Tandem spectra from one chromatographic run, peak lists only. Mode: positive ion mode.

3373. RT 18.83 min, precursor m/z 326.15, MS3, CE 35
164.9802:5 181.9962:22 194.0245:7 280.1277:26 298.1621:21 308.1376:100

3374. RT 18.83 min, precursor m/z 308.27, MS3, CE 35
113.2535:59 116.8191:14 144.0715:10 172.2084:13 182.1565:19 184.1313:16 208.0818:100 214.2663:52 234.3813:9 244.0226:17 260.2136:96 262.3604:35 271.8275:22 280.4960:19 290.1180:41

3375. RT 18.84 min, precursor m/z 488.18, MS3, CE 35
182.0603:4 308.1694:18 326.1744:100 422.2856:4 470.2789:17

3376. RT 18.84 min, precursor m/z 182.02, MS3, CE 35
136.0747:21 164.9360:100

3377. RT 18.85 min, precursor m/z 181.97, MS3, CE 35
136.0337:16 164.9925:100

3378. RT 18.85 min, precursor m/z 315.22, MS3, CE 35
209.1224:3 235.1390:20 252.0367:9 254.1943:41 269.1591:79 270.3043:14 271.1270:3 281.0868:7 298.1603:100

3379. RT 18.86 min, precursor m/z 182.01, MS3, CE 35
135.9557:18 165.0401:100

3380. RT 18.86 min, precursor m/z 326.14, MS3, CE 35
165.0530:6 182.0641:19 194.1194:10 260.1725:3 280.1916:24 298.0724:21 308.1592:100

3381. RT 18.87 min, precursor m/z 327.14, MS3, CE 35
182.0529:9 183.1249:13 195.1006:4 281.2076:20 299.0840:21 309.1631:100

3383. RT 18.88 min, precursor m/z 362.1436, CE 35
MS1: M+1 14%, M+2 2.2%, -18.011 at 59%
165.0435:12 182.0629:100 272.1515:3

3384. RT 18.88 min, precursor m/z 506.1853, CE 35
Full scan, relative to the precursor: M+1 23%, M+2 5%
164.9633:15 181.9973:100 326.1729:5 488.1862:43

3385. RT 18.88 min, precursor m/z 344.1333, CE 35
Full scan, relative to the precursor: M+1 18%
326.1436:100

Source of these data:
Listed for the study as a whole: food metagenome, blank sample
Mass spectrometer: LTQ-FT (Thermo Fisher Scientific)
This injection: organism: food metagenome; food: Honey
Dataset: Untargeted metabolome analysis of foods using LC-MS (1)
Accession: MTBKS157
